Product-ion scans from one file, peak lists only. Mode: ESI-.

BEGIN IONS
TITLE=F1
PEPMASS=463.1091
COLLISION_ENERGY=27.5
463.1073 100
211.0247 52
271.0456 48
59.0138 38
169.0142 35
89.0244 34
311.0982 33
125.0244 30
71.0138 24
168.0063 16
96.9601 16
101.0243 15
165.0192 15
327.0509 14
177.0192 12
113.0245 9
149.0244 9
119.0348 8
139.0036 8
161.0240 7
293.0877 7
300.9999 6
445.0946 5
85.0293 5
75.0086 5
233.0660 5
137.0239 5
69.0344 4
123.0085 4
163.0031 4
135.0297 4
176.0108 4
99.0086 4
111.0086 4
149.0452 4
83.0137 3
END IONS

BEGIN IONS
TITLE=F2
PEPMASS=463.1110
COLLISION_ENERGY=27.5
194.9885 100
463.1117 62
149.0009 32
78.9589 7
300.0267 6
217.0023 4
END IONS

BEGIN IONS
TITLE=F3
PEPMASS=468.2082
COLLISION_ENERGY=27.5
61.9883 100
96.9601 7
END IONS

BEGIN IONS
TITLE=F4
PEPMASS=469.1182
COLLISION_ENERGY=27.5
469.1168 100
359.1497 84
344.1260 64
79.9573 52
371.1495 44
329.1026 39
341.1025 37
356.1261 17
299.0919 13
285.1133 13
96.9600 13
314.0791 12
270.0895 12
300.0259 9
433.0779 8
301.1078 7
326.0782 6
345.1293 6
271.0241 6
311.0916 6
360.1529 5
325.1078 5
243.9674 5
59.0137 5
298.0838 5
313.1081 4
372.1534 4
242.0950 4
160.0164 4
82.9540 4
286.0857 4
326.1152 4
END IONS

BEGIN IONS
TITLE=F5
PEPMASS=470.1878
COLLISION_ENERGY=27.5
61.9883 100
96.9600 11
59.0138 7
181.0505 7
END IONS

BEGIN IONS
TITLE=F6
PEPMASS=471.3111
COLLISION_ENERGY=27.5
471.3041 100
221.1545 38
249.1493 23
205.1597 5
187.1488 4
427.3222 3
71.0503 2
222.1577 2
END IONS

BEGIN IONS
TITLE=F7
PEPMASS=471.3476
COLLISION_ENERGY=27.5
471.3475 100
391.3028 1
END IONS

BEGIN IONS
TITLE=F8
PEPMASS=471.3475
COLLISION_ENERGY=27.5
471.3477 100
423.3276 1
END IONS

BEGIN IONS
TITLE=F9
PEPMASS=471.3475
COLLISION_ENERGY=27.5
471.3476 100
71.0502 4
59.0137 1
END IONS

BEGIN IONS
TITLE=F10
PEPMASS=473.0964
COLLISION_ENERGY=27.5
96.9601 100
END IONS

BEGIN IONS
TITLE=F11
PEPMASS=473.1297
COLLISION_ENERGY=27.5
267.0720 100
473.1265 92
149.0244 64
164.0479 45
113.0244 43
249.0615 39
71.0138 39
59.0137 37
223.0609 36
125.0245 35
85.0295 33
437.1086 25
75.0087 24
96.9602 20
87.0087 16
165.0557 14
89.0244 13
153.0191 13
99.0088 13
121.0296 10
72.9931 10
150.0319 10
95.0139 9
205.0497 7
79.9571 7
124.0160 7
109.0291 6
123.0083 5
245.0110 5
57.0342 5
169.0135 5
190.0262 5
179.0703 5
191.0335 5
195.0650 5
82.9539 4
END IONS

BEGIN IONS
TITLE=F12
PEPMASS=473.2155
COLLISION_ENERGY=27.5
473.2157 100
59.0137 40
96.9600 16
209.1178 12
281.9879 12
71.0137 12
END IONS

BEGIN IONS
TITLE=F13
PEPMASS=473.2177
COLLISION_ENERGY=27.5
59.0137 100
END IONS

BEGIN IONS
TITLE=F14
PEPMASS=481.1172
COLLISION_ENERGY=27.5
481.1169 100
311.0924 60
326.1156 55
341.1391 44
283.0974 21
79.9573 12
59.0138 9
61.9883 9
325.1081 8
255.1028 5
327.1188 4
298.1194 3
421.0962 3
312.0942 3
295.0970 3
296.1053 3
310.1210 3
342.1414 3
END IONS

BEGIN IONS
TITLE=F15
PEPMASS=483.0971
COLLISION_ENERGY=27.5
96.9601 100
END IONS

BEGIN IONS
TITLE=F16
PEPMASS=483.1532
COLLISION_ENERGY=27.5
96.9601 100
169.0142 10
125.0244 8
139.0035 6
154.0271 4
END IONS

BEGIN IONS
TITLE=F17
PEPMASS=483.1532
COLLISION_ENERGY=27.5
96.9601 100
169.0142 10
125.0244 8
139.0035 6
154.0271 4
END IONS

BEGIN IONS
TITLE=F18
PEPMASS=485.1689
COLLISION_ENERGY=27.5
96.9600 100
END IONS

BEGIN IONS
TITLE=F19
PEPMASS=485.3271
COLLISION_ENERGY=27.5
485.3249 100
453.3371 45
235.1701 29
249.1494 23
451.3214 17
441.3365 7
407.3316 5
205.1596 4
454.3401 4
187.1493 4
97.0659 3
405.3190 3
391.2999 2
END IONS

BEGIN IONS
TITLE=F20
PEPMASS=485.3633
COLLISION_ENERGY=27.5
441.3365 100
453.3365 83
485.3685 81
451.3215 60
407.3319 21
147.0483 17
97.0657 15
405.3150 11
63.9623 10
442.3406 8
454.3396 8
60.9929 7
191.1437 6
389.2843 5
439.3182 5
452.3227 4
END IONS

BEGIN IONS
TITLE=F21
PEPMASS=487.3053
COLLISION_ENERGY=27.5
487.3051 100
451.3279 2
79.9573 2
59.0138 1
96.9602 1
149.0240 1
165.0558 1
259.0273 1
459.2784 1
END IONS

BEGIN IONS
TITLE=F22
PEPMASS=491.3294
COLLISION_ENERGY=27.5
455.3525 100
491.3296 100
439.3212 19
61.9881 8
96.9601 5
472.9125 4
456.3593 4
END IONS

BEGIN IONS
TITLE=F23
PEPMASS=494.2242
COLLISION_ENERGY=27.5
61.9883 100
END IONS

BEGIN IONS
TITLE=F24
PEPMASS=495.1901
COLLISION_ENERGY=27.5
96.9600 100
495.1909 86
155.1077 9
END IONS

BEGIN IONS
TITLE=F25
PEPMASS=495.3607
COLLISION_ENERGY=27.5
59.0138 100
61.9882 86
459.3474 80
495.3535 79
152.9961 55
222.8289 52
END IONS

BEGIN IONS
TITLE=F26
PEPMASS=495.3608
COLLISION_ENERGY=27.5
459.3488 100
61.9883 11
93.0730 8
402.0186 8
END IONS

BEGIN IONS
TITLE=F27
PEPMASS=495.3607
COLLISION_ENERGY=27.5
495.3630 100
59.0139 41
193.0336 40
61.9885 36
105.1380 33
203.9556 33
END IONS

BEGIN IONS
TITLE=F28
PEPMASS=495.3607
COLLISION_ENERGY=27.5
459.3818 100
495.3583 47
444.3908 16
218.2451 15
END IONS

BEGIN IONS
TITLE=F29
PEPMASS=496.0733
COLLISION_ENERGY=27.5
300.0272 100
433.0770 96
271.0247 40
61.9883 23
301.0344 22
255.0298 21
79.9573 9
434.0797 7
243.9681 7
243.0293 7
151.0033 6
END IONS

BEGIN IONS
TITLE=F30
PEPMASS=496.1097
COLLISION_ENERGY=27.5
61.9883 100
120.9965 4
END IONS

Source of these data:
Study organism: Camellia sinensis
Instrument: Q Exactive
Title: Reference metabolome of Camellia sinensis, several tissues, redundant spectra removed
